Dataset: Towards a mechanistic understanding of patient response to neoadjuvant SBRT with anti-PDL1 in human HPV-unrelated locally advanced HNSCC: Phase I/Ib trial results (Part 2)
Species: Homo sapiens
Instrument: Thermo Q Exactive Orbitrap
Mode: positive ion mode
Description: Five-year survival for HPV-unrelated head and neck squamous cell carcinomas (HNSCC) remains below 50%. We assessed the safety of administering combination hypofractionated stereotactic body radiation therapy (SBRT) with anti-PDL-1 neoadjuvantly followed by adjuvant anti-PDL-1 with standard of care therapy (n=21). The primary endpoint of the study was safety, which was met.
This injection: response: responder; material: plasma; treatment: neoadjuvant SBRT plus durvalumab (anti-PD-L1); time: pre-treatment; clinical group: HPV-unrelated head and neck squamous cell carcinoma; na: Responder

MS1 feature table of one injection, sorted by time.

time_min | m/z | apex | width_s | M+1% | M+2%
3.74 | 128.143 | 6.6e3 | 2 | - | -
3.74 | 798.539 | 6.5e3 | 3 | 39 | -
3.74 | 182.154 | 6.2e3 | 3 | - | -
3.74 | 835.602 | 5.8e3 | 4 | - | -
3.74 | 792.551 | 5.6e3 | 7 | - | -
3.74 | 106.039 | 5.6e3 | 7 | - | -
3.74 | 354.285 | 5.2e3 | 3 | - | -
3.74 | 141.102 | 5.1e3 | 4 | - | -
3.74 | 174.938 | 4.9e3 | 2 | - | -
3.74 | 234.894 | 4.4e3 | 2 | - | -
3.74 | 65.019 | 4.2e3 | 7 | - | -
3.74 | 142.123 | 4.1e3 | 4 | - | -
3.74 | 751.572 | 3.6e3 | 3 | - | -
3.74 | 178.881 | 3.1e3 | 3 | - | -
3.74 | 212.201 | 3.1e3 | 3 | - | -
3.74 | 788.556 | 3.1e3 | 3 | - | -
3.74 | 846.540 | 2.9e3 | 3 | - | -
3.74 | 754.534 | 2.2e3 | 2 | - | -
3.74 | 112.112 | 2.1e3 | 6 | - | -
3.75 | 304.300 | 5.8e4 | 2 | 21 | -
3.75 | 332.331 | 3.3e4 | 2 | 29 | -
3.75 | 258.279 | 3.2e4 | 2 | - | -
3.75 | 832.582 | 2.2e4 | 4 | 44 | -
3.75 | 173.201 | 2.0e4 | 2 | - | -
3.75 | 284.331 | 1.9e4 | 3 | - | -
3.75 | 94.065 | 1.1e4 | 2 | - | -
3.75 | 542.321 | 8.1e3 | 4 | - | -
3.75 | 254.247 | 8.0e3 | 3 | - | -
3.75 | 326.378 | 6.4e3 | 2 | - | -
3.75 | 226.216 | 5.7e3 | 3 | - | -
3.75 | 108.081 | 5.5e3 | 3 | - | -
3.75 | 794.060 | 5.3e3 | 7 | 142 | -
3.75 | 807.068 | 5.0e3 | 4 | 64 | -
3.75 | 753.587 | 4.3e3 | 2 | - | -
3.75 | 856.582 | 4.3e3 | 3 | 48 | -
3.75 | 783.068 | 3.8e3 | 2 | - | -
3.75 | 825.557 | 3.3e3 | 4 | - | -
3.76 | 145.170 | 9.8e4 | 2 | - | -
3.76 | 100.112 | 6.4e4 | 2 | - | -
3.76 | 518.321 | 5.0e4 | 3 | - | -
3.76 | 140.068 | 4.0e4 | 2 | - | -
3.78 | 114.558 | 1.5e5 | 4 | - | -
3.78 | 153.033 | 4.6e4 | 2 | - | -
3.79 | 212.986 | 4.4e5 | 14 | - | -
3.79 | 193.977 | 4.4e5 | 5 | - | -
3.79 | 164.067 | 4.3e5 | 4 | - | -
3.79 | 224.988 | 4.1e5 | 8 | - | -
3.79 | 204.020 | 4.0e5 | 2 | - | -
3.79 | 137.998 | 3.9e5 | 4 | - | -
3.79 | 94.545 | 3.9e5 | 3 | - | -
3.79 | 82.537 | 3.4e5 | 5 | - | -
3.79 | 208.039 | 3.3e5 | 5 | - | -
3.79 | 810.599 | 2.8e5 | 3 | 44 | -
3.79 | 354.931 | 2.8e5 | 4 | - | -
3.79 | 180.044 | 2.5e5 | 3 | - | -
3.79 | 336.909 | 2.5e5 | 4 | - | -
3.79 | 317.659 | 2.5e5 | 4 | - | -
3.79 | 330.876 | 2.4e5 | 4 | - | -
3.79 | 123.049 | 2.3e5 | 3 | - | -
3.79 | 288.633 | 2.1e5 | 4 | - | -
3.79 | 186.000 | 2.1e5 | 3 | - | -
3.79 | 328.879 | 2.0e5 | 4 | - | -
3.79 | 184.073 | 2.0e5 | 5 | - | -
3.79 | 809.588 | 2.0e5 | 4 | - | -
3.79 | 340.905 | 1.9e5 | 3 | - | -
3.79 | 523.358 | 1.9e5 | 3 | - | -
3.79 | 338.907 | 1.8e5 | 3 | - | -
3.79 | 521.342 | 1.7e5 | 4 | - | -
3.79 | 343.924 | 1.7e5 | 4 | - | -
3.79 | 114.516 | 1.6e5 | 1 | - | -
3.79 | 223.014 | 1.6e5 | 4 | - | -
3.79 | 423.250 | 1.3e5 | 2 | - | -
3.79 | 117.015 | 1.3e5 | 4 | - | -
3.79 | 227.970 | 1.2e5 | 1 | - | -
3.79 | 206.008 | 1.0e5 | 1 | - | -
3.80 | 117.028 | 3.0e5 | 2 | - | -
3.80 | 103.011 | 2.4e5 | 6 | - | -
3.80 | 73.532 | 1.9e5 | 5 | - | -
3.80 | 806.568 | 1.8e5 | 4 | - | -
3.80 | 130.035 | 1.5e5 | 4 | - | -
3.80 | 105.009 | 1.2e5 | 1 | - | -
3.80 | 141.951 | 1.8e5 | 5 | - | -
3.80 | 731.605 | 1.5e5 | 3 | - | -
3.80 | 122.964 | 1.5e5 | 4 | - | -
3.80 | 150.988 | 1.3e5 | 2 | - | -
3.81 | 520.339 | 4.6e5 | 3 | - | -
3.81 | 297.146 | 4.6e5 | 3 | - | -
3.81 | 90.008 | 4.3e5 | 2 | - | -
3.81 | 116.517 | 4.2e5 | 3 | - | -
3.81 | 151.950 | 4.1e5 | 3 | - | -
3.81 | 401.763 | 4.0e5 | 3 | - | -
3.81 | 121.958 | 4.0e5 | 3 | - | -
3.81 | 420.763 | 3.8e5 | 3 | 44 | -
3.81 | 91.009 | 3.6e5 | 7 | - | -
3.81 | 104.008 | 3.2e5 | 4 | - | -
3.81 | 92.503 | 3.1e5 | 6 | - | -
3.81 | 134.530 | 3.1e5 | 6 | - | -
3.81 | 310.162 | 3.0e5 | 3 | - | -
3.81 | 167.986 | 2.9e5 | 5 | - | -
3.81 | 808.585 | 2.8e5 | 4 | - | -
3.81 | 482.323 | 2.6e5 | 4 | - | -
3.81 | 326.880 | 2.5e5 | 4 | - | -
3.81 | 104.955 | 2.4e5 | 3 | - | -
3.81 | 146.989 | 2.4e5 | 3 | - | -
3.81 | 95.003 | 2.4e5 | 3 | - | -
3.81 | 196.993 | 2.4e5 | 3 | - | -
3.81 | 407.756 | 2.3e5 | 3 | - | -
3.81 | 343.285 | 2.3e5 | 4 | - | -
3.81 | 123.955 | 2.3e5 | 3 | - | -
3.81 | 153.948 | 2.1e5 | 3 | - | -
3.81 | 105.963 | 2.0e5 | 5 | - | -
3.81 | 204.011 | 1.9e5 | 6 | - | -
3.81 | 129.525 | 1.8e5 | 4 | - | -
3.81 | 141.921 | 1.7e5 | 3 | - | -
3.81 | 329.879 | 1.6e5 | 4 | - | -
3.81 | 729.589 | 1.6e5 | 2 | - | -
3.81 | 161.995 | 1.6e5 | 4 | - | -
3.81 | 339.907 | 1.6e5 | 4 | - | -
3.81 | 125.956 | 1.5e5 | 7 | - | -
3.81 | 108.523 | 1.5e5 | 5 | - | -
3.81 | 341.923 | 1.5e5 | 5 | - | -
3.81 | 176.991 | 1.5e5 | 4 | - | -
3.81 | 70.991 | 1.5e5 | 9 | - | -
3.81 | 546.355 | 1.4e5 | 2 | - | -
3.81 | 762.590 | 1.4e5 | 2 | - | -
3.81 | 315.929 | 1.4e5 | 5 | - | -
3.81 | 498.345 | 1.3e5 | 3 | - | -
3.81 | 403.760 | 1.3e5 | 2 | - | -
3.81 | 187.997 | 1.3e5 | 2 | - | -
3.81 | 380.256 | 1.2e5 | 8 | - | -
3.81 | 117.024 | 1.2e5 | 17 | - | -
3.81 | 393.258 | 1.1e5 | 3 | - | -
3.81 | 318.657 | 1.1e5 | 4 | - | -
3.81 | 190.489 | 1.1e5 | 2 | - | -
3.81 | 401.263 | 4.5e5 | 4 | - | -
3.81 | 203.022 | 4.3e5 | 4 | - | -
3.81 | 188.978 | 4.3e5 | 8 | - | -
3.81 | 113.518 | 3.9e5 | 2 | - | -
3.81 | 69.994 | 3.9e5 | 8 | - | -
3.81 | 100.957 | 3.7e5 | 7 | - | -
3.81 | 133.993 | 3.7e5 | 15 | - | -
3.81 | 211.010 | 3.5e5 | 5 | - | -
3.81 | 408.246 | 3.5e5 | 3 | 52 | -
3.81 | 297.645 | 2.9e5 | 3 | - | -
3.81 | 221.994 | 2.9e5 | 4 | - | -
3.81 | 120.025 | 2.8e5 | 3 | - | -
3.81 | 420.247 | 2.4e5 | 4 | 71 | -
3.81 | 287.632 | 2.4e5 | 3 | - | -
3.81 | 298.145 | 2.1e5 | 3 | - | -
3.81 | 478.329 | 2.1e5 | 4 | - | -
3.81 | 288.641 | 2.0e5 | 3 | - | -
3.81 | 230.005 | 2.0e5 | 4 | - | -
3.81 | 333.913 | 1.9e5 | 6 | - | -
3.81 | 95.060 | 1.6e5 | 9 | - | -
3.81 | 326.937 | 1.4e5 | 22 | - | -
3.81 | 134.032 | 1.4e5 | 5 | - | -
3.81 | 184.010 | 1.3e5 | 7 | - | -
3.81 | 142.967 | 1.3e5 | 16 | - | -
3.81 | 108.961 | 1.3e5 | 16 | - | -
3.81 | 72.990 | 1.3e5 | 5 | - | -
3.81 | 812.614 | 1.2e5 | 3 | - | -
3.81 | 311.163 | 1.2e5 | 1 | - | -
3.81 | 92.005 | 1.1e5 | 3 | - | -
3.82 | 124.087 | 4.5e5 | 9 | - | -
3.82 | 70.492 | 4.2e5 | 8 | - | -
3.82 | 86.559 | 3.1e5 | 3 | - | -
3.82 | 182.962 | 2.7e5 | 4 | - | -
3.82 | 137.038 | 2.4e5 | 3 | - | -
3.82 | 323.883 | 2.3e5 | 11 | - | -
3.82 | 422.263 | 2.2e5 | 3 | - | -
3.82 | 131.021 | 2.2e5 | 3 | - | -
3.82 | 92.006 | 2.2e5 | 2 | - | -
3.82 | 104.030 | 2.1e5 | 3 | - | -
3.82 | 193.504 | 2.0e5 | 4 | - | -
3.82 | 152.047 | 1.9e5 | 4 | - | -
3.82 | 240.099 | 1.7e5 | 3 | - | -
3.82 | 325.881 | 1.5e5 | 7 | - | -
3.82 | 811.668 | 1.5e5 | 3 | - | -
3.82 | 81.996 | 1.2e5 | 4 | - | -
3.82 | 125.954 | 1.2e5 | 6 | - | -
3.82 | 290.978 | 1.1e5 | 6 | - | -
3.82 | 125.963 | 1.1e5 | 4 | - | -
3.82 | 142.991 | 3.4e5 | 13 | - | -
3.82 | 243.002 | 2.9e5 | 9 | - | -
3.82 | 184.018 | 2.1e5 | 10 | - | -
3.83 | 142.984 | 4.4e5 | 4 | - | -
3.83 | 145.981 | 3.3e5 | 8 | - | -
3.83 | 334.911 | 3.2e5 | 6 | - | -
3.83 | 118.028 | 2.9e5 | 10 | - | -
3.83 | 311.661 | 2.2e5 | 3 | - | -
3.83 | 131.024 | 1.8e5 | 4 | - | -
3.83 | 145.954 | 1.6e5 | 8 | - | -
3.83 | 324.883 | 1.6e5 | 8 | - | -
3.83 | 239.117 | 9.9e4 | 6 | - | -
3.83 | 219.981 | 1.2e5 | 7 | - | -
3.85 | 125.972 | 2.4e5 | 17 | - | -
3.85 | 132.056 | 1.4e5 | 9 | - | -
3.85 | 138.541 | 1.2e5 | 3 | - | -
3.85 | 344.853 | 9.2e4 | 3 | - | -
3.85 | 206.008 | 8.6e4 | 2 | - | -
